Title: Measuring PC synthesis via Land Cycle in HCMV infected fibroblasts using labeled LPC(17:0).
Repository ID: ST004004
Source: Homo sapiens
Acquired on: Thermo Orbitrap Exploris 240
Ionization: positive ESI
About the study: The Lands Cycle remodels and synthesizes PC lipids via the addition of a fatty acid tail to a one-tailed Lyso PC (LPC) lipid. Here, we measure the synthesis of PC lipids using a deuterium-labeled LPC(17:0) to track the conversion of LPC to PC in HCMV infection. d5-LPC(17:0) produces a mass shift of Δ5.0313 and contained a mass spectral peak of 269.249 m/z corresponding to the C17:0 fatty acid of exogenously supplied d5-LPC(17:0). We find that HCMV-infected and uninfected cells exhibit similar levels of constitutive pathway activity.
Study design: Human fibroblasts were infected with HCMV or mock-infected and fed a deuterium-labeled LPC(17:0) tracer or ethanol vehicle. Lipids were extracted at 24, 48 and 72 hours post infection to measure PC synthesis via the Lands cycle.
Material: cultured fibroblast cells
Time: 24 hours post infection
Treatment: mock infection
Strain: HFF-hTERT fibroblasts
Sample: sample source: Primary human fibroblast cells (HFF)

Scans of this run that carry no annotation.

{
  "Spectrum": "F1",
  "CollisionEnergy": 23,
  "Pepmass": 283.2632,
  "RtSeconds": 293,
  "peakList": [[116.8667, 2], [283.2631, 100]]
}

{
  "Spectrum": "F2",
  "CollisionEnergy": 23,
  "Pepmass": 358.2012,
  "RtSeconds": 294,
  "peakList": [[150.9825, 79], [358.2016, 100]]
}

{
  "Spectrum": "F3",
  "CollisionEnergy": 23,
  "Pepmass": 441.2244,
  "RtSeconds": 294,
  "peakList": [[60.0251, 2], [115.9846, 2], [196.8793, 2], [206.0783, 2], [224.2069, 2], [253.7744, 2], [260.0129, 2], [263.1114, 2], [441.2245, 100]]
}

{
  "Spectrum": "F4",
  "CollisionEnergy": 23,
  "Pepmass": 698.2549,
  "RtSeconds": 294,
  "peakList": [[184.0733, 100], [221.0841, 7], [239.0943, 8], [295.1028, 8], [369.1225, 7], [537.3418, 12], [606.4153, 6], [639.3650, 10], [649.4296, 7], [664.4550, 50]]
}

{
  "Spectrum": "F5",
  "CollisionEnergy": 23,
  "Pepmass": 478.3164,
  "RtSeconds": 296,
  "peakList": [[146.9818, 100], [206.9395, 36], [332.3204, 54], [334.1130, 37]]
}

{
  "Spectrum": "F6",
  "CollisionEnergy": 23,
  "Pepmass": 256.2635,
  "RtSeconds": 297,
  "peakList": [[256.2632, 100]]
}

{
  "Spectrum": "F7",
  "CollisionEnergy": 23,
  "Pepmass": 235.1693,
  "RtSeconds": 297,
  "peakList": [[179.1068, 1], [235.1692, 100]]
}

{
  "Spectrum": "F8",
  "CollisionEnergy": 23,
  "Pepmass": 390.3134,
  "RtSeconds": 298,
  "peakList": [[88.9781, 82], [92.9761, 78], [243.8843, 68], [261.0861, 100], [275.8576, 70]]
}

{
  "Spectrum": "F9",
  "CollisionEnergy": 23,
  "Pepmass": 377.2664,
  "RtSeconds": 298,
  "peakList": [[61.9697, 2], [215.0913, 1], [377.2663, 100]]
}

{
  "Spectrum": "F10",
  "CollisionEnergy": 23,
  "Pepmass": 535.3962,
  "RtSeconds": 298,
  "peakList": [[104.1069, 4], [107.8861, 2], [184.0732, 4], [188.0363, 2], [299.0618, 3], [394.3015, 3], [403.0430, 2], [462.7249, 2], [503.1080, 2], [535.3967, 100]]
}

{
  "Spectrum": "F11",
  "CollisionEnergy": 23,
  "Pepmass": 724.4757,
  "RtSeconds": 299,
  "peakList": [[184.0733, 100], [222.0889, 5], [563.3597, 13], [647.4518, 6], [675.4462, 7], [690.4700, 45]]
}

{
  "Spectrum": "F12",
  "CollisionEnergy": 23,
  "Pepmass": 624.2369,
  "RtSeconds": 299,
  "peakList": [[71.0127, 8], [96.0065, 7], [184.0731, 100], [185.0768, 16], [239.0953, 11], [295.1031, 11], [369.2747, 7], [429.4671, 7], [518.7267, 9]]
}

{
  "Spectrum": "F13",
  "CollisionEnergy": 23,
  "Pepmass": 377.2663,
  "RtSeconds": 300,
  "peakList": [[58.8691, 100], [63.9132, 81], [71.4224, 92], [96.3972, 88], [128.5824, 90], [219.5658, 81], [236.5596, 99], [353.8134, 94], [362.4689, 90]]
}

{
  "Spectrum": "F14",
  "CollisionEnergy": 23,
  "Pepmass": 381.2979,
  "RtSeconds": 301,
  "peakList": [[50.0571, 1], [63.0103, 1], [120.9129, 1], [185.9477, 2], [284.8924, 1], [381.2977, 100]]
}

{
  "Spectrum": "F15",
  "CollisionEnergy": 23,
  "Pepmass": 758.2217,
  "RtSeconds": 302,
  "peakList": [[281.0513, 24], [299.0616, 100], [355.0698, 41], [359.0287, 21], [415.0365, 23], [429.0887, 66], [430.0890, 19], [503.1075, 84], [504.1065, 35], [758.2228, 43]]
}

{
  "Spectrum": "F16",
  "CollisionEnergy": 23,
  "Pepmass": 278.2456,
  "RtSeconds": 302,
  "peakList": [[64.0529, 2], [278.2451, 100]]
}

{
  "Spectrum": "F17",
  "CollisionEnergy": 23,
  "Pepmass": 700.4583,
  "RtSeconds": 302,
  "peakList": [[184.0733, 28], [293.1200, 15], [441.1700, 14], [458.1862, 5], [459.1816, 100], [641.3691, 5], [700.4570, 22]]
}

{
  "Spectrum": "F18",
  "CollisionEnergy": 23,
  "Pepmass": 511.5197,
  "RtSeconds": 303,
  "peakList": [[72.9586, 7], [104.1069, 78], [105.1104, 16], [184.0734, 100], [185.0766, 25], [360.7264, 8], [392.3807, 8], [451.2173, 13], [493.3483, 27]]
}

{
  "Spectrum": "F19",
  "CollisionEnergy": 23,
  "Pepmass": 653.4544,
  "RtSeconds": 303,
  "peakList": [[184.0733, 100], [202.0887, 4], [653.4554, 40]]
}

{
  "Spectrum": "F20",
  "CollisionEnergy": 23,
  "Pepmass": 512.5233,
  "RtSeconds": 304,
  "peakList": [[57.9804, 63], [69.8858, 50], [145.8734, 50], [184.0731, 68], [324.3798, 51], [327.2014, 100], [451.2187, 87]]
}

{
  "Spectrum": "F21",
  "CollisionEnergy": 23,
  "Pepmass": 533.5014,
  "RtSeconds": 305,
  "peakList": [[137.1764, 6], [157.1629, 7], [168.2042, 7], [182.1579, 6], [391.3210, 17], [392.3241, 100]]
}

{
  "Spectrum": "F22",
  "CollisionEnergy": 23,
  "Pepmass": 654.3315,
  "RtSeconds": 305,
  "peakList": [[146.1125, 5], [184.0733, 100], [185.0770, 6], [234.1145, 4], [622.4067, 7]]
}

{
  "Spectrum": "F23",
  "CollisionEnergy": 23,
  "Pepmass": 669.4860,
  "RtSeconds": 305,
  "peakList": [[184.0733, 100], [669.4863, 46]]
}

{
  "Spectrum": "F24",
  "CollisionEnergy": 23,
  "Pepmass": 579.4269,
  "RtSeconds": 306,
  "peakList": [[133.0860, 100], [177.1124, 51], [184.0734, 37], [221.1385, 43], [233.9821, 25], [248.8861, 27], [265.8273, 26], [357.0693, 22], [439.3435, 62], [515.7109, 29]]
}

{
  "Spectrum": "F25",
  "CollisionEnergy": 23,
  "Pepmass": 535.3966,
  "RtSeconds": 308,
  "peakList": [[91.9469, 17], [104.1069, 100], [184.0734, 76], [281.0522, 24], [299.0613, 67], [415.0385, 22], [439.0552, 13], [478.2949, 37], [518.3647, 16], [535.3970, 25]]
}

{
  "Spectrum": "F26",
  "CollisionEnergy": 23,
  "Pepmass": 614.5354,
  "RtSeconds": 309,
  "peakList": [[69.8853, 40], [102.1279, 65], [133.0861, 52], [177.1118, 51], [184.0737, 93], [185.8759, 38], [357.0681, 54], [358.0687, 40], [359.0681, 46], [415.2546, 100]]
}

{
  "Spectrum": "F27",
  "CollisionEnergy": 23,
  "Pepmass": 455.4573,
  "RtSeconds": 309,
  "peakList": [[53.9189, 80], [65.0455, 81], [73.0555, 81], [86.8858, 81], [142.0764, 90], [351.4293, 100], [354.3157, 91]]
}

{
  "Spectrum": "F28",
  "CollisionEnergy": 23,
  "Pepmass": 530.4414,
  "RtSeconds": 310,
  "peakList": [[104.1070, 74], [105.1105, 20], [164.0084, 35], [184.0733, 69], [185.0772, 16], [341.2693, 13], [367.3226, 13], [369.2997, 100], [487.2786, 78], [512.3951, 40]]
}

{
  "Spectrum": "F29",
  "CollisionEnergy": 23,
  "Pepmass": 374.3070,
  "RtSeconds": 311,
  "peakList": [[238.9747, 91], [298.3573, 100], [326.3421, 96]]
}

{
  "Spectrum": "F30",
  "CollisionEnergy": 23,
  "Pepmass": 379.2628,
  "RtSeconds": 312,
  "peakList": [[68.9405, 1], [106.9707, 1], [247.8674, 1], [379.2619, 100]]
}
